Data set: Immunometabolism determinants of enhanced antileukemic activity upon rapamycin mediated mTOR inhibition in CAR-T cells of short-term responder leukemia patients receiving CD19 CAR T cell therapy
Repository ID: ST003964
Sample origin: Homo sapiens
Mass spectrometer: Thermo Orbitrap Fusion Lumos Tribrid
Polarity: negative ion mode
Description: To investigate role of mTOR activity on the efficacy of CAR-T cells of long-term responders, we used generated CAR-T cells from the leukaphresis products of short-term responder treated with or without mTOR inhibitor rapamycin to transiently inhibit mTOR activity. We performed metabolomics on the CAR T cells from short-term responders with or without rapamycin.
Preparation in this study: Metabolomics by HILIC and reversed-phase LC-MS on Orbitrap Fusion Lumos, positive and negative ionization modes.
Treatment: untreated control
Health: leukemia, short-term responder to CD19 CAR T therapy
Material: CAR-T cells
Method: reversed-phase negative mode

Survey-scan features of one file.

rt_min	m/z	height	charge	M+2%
1.58	270.0521	4.9e5	1	30
1.58	135.8948	2.0e5	-	-
1.58	103.9203	1.5e5	-	-
1.58	559.0673	1.3e5	-	-
1.58	330.9461	1.3e5	-	-
1.58	304.1784	1.1e5	-	-
1.58	126.8811	1.1e5	-	-
1.58	158.9786	8.8e4	-	-
1.58	132.9002	8.4e4	-	-
1.58	419.1640	8.0e4	-	-
1.59	174.9561	2.0e5	-	-
1.59	315.0501	1.6e5	-	-
1.60	115.9208	5.3e5	-	-
1.60	144.9235	4.3e5	-	-
1.60	100.9336	3.8e5	-	-
1.60	173.9262	1.4e5	-	-
1.60	559.0278	9.5e4	-	-
1.60	340.9749	8.2e4	-	-
1.61	166.0179	5.6e5	-	-
1.61	501.0697	3.2e5	1	-
1.61	132.9235	2.6e5	-	-
1.61	402.9693	1.8e5	-	-
1.61	447.8936	1.2e5	-	-
1.61	129.9364	1.1e5	-	-
1.61	560.0724	1.1e5	-	-
1.61	569.0571	9.9e4	-	-
1.61	537.0462	9.3e4	-	-
1.61	134.8653	8.7e4	-	-
1.61	464.9701	8.1e4	-	-
1.62	442.9877	5.2e5	-	-
1.62	524.0965	4.0e5	1	-
1.62	412.9983	1.7e5	-	-
1.62	412.9240	1.3e5	-	-
1.62	509.8944	9.5e4	-	-
1.62	449.8907	9.0e4	-	-
1.62	582.0552	8.3e4	-	-
1.62	622.0735	7.9e4	-	-
1.62	404.9665	7.9e4	-	-
1.62	413.9149	7.7e4	-	-
1.63	345.0113	7.0e5	1	-
1.63	669.0468	3.0e5	-	-
1.63	411.9171	2.7e5	-	-
1.63	485.8672	1.7e5	-	-
1.63	523.9731	1.5e5	-	-
1.63	132.8679	1.3e5	-	-
1.63	554.9028	1.3e5	-	-
1.63	592.0841	9.4e4	-	-
1.63	414.9242	8.7e4	-	-
1.63	584.1544	8.4e4	-	-
1.63	116.9343	8.2e4	-	-
1.63	430.9615	8.2e4	-	-
1.63	699.9758	7.7e4	-	-
1.63	820.9811	7.6e4	-	-
1.64	723.0032	3.7e5	1	-
1.64	436.0511	2.6e5	-	-
1.64	532.9213	1.8e5	1	38
1.64	216.8538	1.8e5	-	-
1.64	472.0019	1.7e5	1	34
1.64	758.9796	1.6e5	1	49
1.64	790.0497	1.6e5	-	-
1.64	483.8703	1.5e5	-	-
1.64	1017.1548	1.4e5	-	-
1.64	462.9467	1.4e5	-	-
1.64	489.9333	1.4e5	-	-
1.64	1039.1358	1.3e5	-	-
1.64	714.0558	1.2e5	-	-
1.64	750.0329	1.2e5	-	-
1.64	1062.1632	1.2e5	-	-
1.64	543.9571	1.1e5	-	-
1.64	458.0331	1.1e5	-	-
1.64	563.9914	1.1e5	-	-
1.64	731.0743	1.1e5	-	-
1.64	516.9032	1.1e5	-	-
1.64	844.0069	1.1e5	-	-
1.64	280.0225	1.1e5	-	-
1.64	815.0263	1.1e5	-	-
1.64	243.0622	1.0e5	-	-
1.64	534.0025	9.4e4	-	-
1.64	419.9883	8.7e4	-	-
1.64	440.9787	8.7e4	-	-
1.64	492.9026	8.7e4	-	-
1.64	835.0589	8.4e4	-	-
1.64	211.0013	8.2e4	-	-
1.64	545.9062	8.0e4	-	-
1.65	434.9442	6.3e5	1	32
1.65	198.9364	5.9e5	-	-
1.65	241.8921	5.2e5	-	-
1.65	746.0306	4.6e5	1	-
1.65	512.9600	4.1e5	1	-
1.65	485.9736	4.0e5	1	-
1.65	470.9207	3.3e5	1	62
1.65	482.0307	2.6e5	-	-
1.65	506.8973	2.5e5	-	-
1.65	508.8943	2.5e5	-	-
1.65	502.9315	2.2e5	1	25
1.65	453.9887	2.2e5	-	-
1.65	813.0775	2.1e5	-	-
1.65	233.9308	2.0e5	-	-
1.65	368.0377	2.0e5	-	-
1.65	490.9782	1.9e5	-	-
